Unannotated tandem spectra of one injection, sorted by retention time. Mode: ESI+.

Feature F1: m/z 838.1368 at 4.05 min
245.1167 100
583.3256 31
340.1652 17
827.4349 17
455.2632 14
584.3292 13
653.3641 13
638.3533 12
296.1990 10
342.1829 10
453.2477 10
70.0709 10
246.1188 10
101.0758 9
226.1249 7
454.2519 7
654.3563 7
828.4426 6
610.3583 6
373.1709 6
555.3325 6
486.2751 6
427.2744 6
409.2512 5
456.2687 5
230.1144 5
546.3042 5
519.2957 5
537.3013 5
355.1661 5
197.1364 5
169.1398 4
639.3504 4
242.1549 4
173.1319 4
636.3231 4

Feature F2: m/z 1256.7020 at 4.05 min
827.4340 100
245.1162 98
583.3224 53
653.3616 51
828.4302 36
584.3276 21
373.1744 14
654.3652 14
453.2448 14
246.1198 13
1032.6045 13
926.4894 13
829.4324 12
635.3528 10
355.1658 10
455.2666 10
342.1855 9
1033.6040 8
340.1653 8
653.2967 7
540.2833 7
472.2920 7
636.3437 6
638.3528 6
655.3504 6
226.1206 6
810.4118 6
522.2694 6
357.1794 5
682.3948 5
409.2402 5
927.5087 5
486.2754 5
356.1445 5
556.3281 5
456.2781 5

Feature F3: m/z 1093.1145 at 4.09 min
344.1833 100
926.4992 44
583.3217 27
927.5033 20
345.1881 20
227.1058 19
199.1094 10
584.3282 10
472.2402 9
928.5129 8
455.2694 7
247.1300 7
638.3470 6
1033.6165 6
346.1909 5
308.2001 5
455.2220 5
682.3860 5
865.4747 5
764.4246 5
473.2477 5
1025.5586 4
639.3461 4
1032.6144 4
933.5395 4
537.3066 4
454.2346 4
228.1397 3
342.1829 3
834.4738 3
1026.5693 3
585.3334 3
229.1206 3
555.3365 3
472.2867 3
325.1865 3

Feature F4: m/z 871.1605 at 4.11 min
344.1837 100
583.3285 54
653.3611 29
340.1628 24
453.2467 24
345.1880 21
455.2662 20
227.1044 18
638.3550 16
199.1103 16
540.2775 14
654.3608 14
342.1851 13
584.3245 13
454.2411 13
229.1236 10
635.3466 10
636.3476 10
486.2736 10
296.1992 9
537.3012 8
226.1171 8
682.3929 7
247.1355 7
343.1904 7
546.3048 7
555.3319 6
86.1016 6
308.2040 6
456.2681 6
245.1315 5
395.2683 5
101.0750 5
519.2827 5
621.3304 5
639.3576 5

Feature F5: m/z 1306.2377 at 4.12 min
344.1830 100
926.5000 84
927.5004 65
583.3232 46
653.3629 40
345.1854 24
472.2394 22
928.5023 20
584.3279 20
1032.6034 17
654.3676 15
227.1074 14
453.2461 13
1025.5718 12
636.3430 12
455.2669 11
638.3511 11
635.3451 11
472.2927 9
1033.6119 9
342.1864 8
229.1257 8
425.2526 8
929.5107 7
960.5491 7
961.5411 7
454.2308 6
340.1616 6
555.3302 6
585.3174 6
427.2639 6
540.2686 5
455.2170 5
473.2370 5
1026.5762 5
247.1283 5

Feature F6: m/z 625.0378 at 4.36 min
622.0290 100
623.0319 20
540.0061 11
477.9897 4
558.0171 4
475.9937 2
393.9719 2
455.9887 2
541.0092 2
415.9734 2
413.9781 1
331.9564 1

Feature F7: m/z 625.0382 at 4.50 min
622.0289 100
623.0318 20
540.0064 11
558.0165 4
477.9897 4
475.9934 2
393.9714 2
455.9872 2
415.9736 2
541.0082 1
413.9770 1

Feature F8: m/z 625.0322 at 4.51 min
622.0289 100
623.0317 20
540.0058 10
558.0170 4
477.9903 4
475.9943 2
455.9879 2
393.9727 2
541.0090 2
415.9739 1
413.9773 1

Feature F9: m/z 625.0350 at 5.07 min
622.0297 100
623.0322 20
540.0067 10
477.9910 4
558.0171 3
475.9949 2
393.9713 2
455.9883 2
415.9749 2
541.0076 1
413.9778 1
331.9567 1

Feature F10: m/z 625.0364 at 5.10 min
622.0292 100
623.0330 20
540.0067 10
477.9896 4
558.0167 4
475.9945 2
455.9882 2
393.9724 2
541.0083 2
415.9727 1
413.9781 1
331.9558 1

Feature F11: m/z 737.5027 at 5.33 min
737.5025 100
737.3947 3

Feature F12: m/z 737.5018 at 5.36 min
737.5031 100
737.4139 4

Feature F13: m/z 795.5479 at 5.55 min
795.5475 100
795.4003 3

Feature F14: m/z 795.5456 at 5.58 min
795.5446 100
795.3037 2

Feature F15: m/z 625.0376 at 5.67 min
622.0294 100
623.0325 19
540.0067 10
558.0161 4
477.9907 4
475.9943 2
393.9719 2
455.9885 2
415.9733 1
541.0096 1
413.9769 1
331.9554 1

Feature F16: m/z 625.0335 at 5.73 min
622.0297 100
623.0327 20
540.0069 11
558.0165 4
477.9901 4
475.9947 2
393.9722 2
455.9887 2
415.9737 2
541.0095 1
413.9799 1
331.9566 1

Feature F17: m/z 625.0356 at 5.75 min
622.0297 100
623.0323 19
540.0074 10
477.9894 4
558.0170 4
475.9941 2
455.9886 2
393.9718 2
541.0108 2
415.9730 2
413.9793 1

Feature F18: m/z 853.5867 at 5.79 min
853.5870 100
853.4783 3

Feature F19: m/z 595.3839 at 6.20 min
595.3828 100
593.3311 3

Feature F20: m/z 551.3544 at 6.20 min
551.3563 100
550.6252 4

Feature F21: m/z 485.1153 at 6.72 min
485.1178 100
133.0897 22

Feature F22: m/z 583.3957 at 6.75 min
583.3975 100
368.3538 14
558.0163 8
370.3606 3
394.3626 3
215.1467 3

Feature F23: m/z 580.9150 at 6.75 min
368.3563 100
117.0958 63
311.2968 37
175.1378 28
369.3631 27

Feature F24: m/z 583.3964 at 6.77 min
583.3947 100
368.3564 17
558.0157 8
311.3043 5
369.3652 5
117.0955 3

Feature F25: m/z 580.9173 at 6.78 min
368.3571 100
117.0965 28
123.1203 16

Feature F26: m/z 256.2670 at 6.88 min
256.2668 100
102.0971 11
88.0813 8
115.9692 5
116.1104 4

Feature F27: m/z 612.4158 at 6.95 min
612.4164 100
117.0964 4
355.0745 2

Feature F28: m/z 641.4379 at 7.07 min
641.4373 100
117.0955 4
175.1384 4

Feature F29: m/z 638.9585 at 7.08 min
117.0941 100
175.1369 87
115.9715 43

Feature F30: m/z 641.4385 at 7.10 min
641.4371 100
233.1779 3
175.1402 3
117.0966 2
389.2520 1

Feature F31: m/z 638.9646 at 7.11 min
117.0962 100
233.1792 55
175.1362 50
157.1064 29
313.1992 26

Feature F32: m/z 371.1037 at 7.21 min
285.0138 100
299.0644 52
73.0528 32
267.0016 31
91.0632 22
286.0167 21
268.9832 17
300.0657 15
167.0598 14
303.0237 13
281.0535 12
283.0344 12
368.4293 11
149.0489 9
287.0091 9
355.0726 8
356.0715 8
268.0036 7
269.9828 7
151.0309 7
301.0579 6
225.0495 6
369.4286 4
282.0495 4
150.0487 4
169.0387 4
305.0208 4
270.9736 3

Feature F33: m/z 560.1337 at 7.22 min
560.1345 100
225.0426 20
301.0631 17
223.0684 15
358.0701 15
225.0634 15
357.0774 14
285.0154 14
227.0514 10
356.0744 9

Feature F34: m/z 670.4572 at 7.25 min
670.4581 100
667.7925 4
175.1381 3
117.0949 3
668.1273 2
667.4603 2
115.0798 2
157.1092 1

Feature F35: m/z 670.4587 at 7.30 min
670.4584 100
117.0967 5
667.4648 3
175.1366 2
233.1756 2
357.0757 1
313.2003 1
668.1329 1
668.4708 1

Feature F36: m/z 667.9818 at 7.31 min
117.0955 100
175.1361 53
233.1792 44
389.2535 30
447.2975 27
622.0317 21
563.3737 18

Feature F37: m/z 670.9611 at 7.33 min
670.9597 100
669.4543 15
117.0957 5
668.1240 4
667.4354 3
355.0743 3
667.7820 2

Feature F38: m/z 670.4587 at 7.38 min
670.4583 100
667.4579 11
667.7905 7
355.0693 6
175.1379 5

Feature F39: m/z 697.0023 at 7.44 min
175.1379 100
117.0951 94
233.1783 61
622.0285 49
291.2197 37
215.1487 33
186.1299 28
389.2554 27
505.3279 23
176.1416 20
313.2032 18
115.0770 16

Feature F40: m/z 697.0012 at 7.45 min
117.0956 100
175.1385 79
622.0328 48
233.1766 33
186.1265 26
291.2217 20
313.2038 20
371.2391 20
341.3055 18
331.2193 17
505.3416 16
157.1064 15
545.3807 15
563.3782 14

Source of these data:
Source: Staphylococcus aureus
Acquired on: maXis
Preparation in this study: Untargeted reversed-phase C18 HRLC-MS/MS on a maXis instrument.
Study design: Untargeted metabolomics of Staphylococcus aureus grown in cation-adjusted Mueller-Hinton broth (CA-MHB) as part of an antimicrobial resistance metabolomics project.
Method: RP-C18 untargeted HRLC-MS/MS, maXis
Medium: CA-MHB
Project: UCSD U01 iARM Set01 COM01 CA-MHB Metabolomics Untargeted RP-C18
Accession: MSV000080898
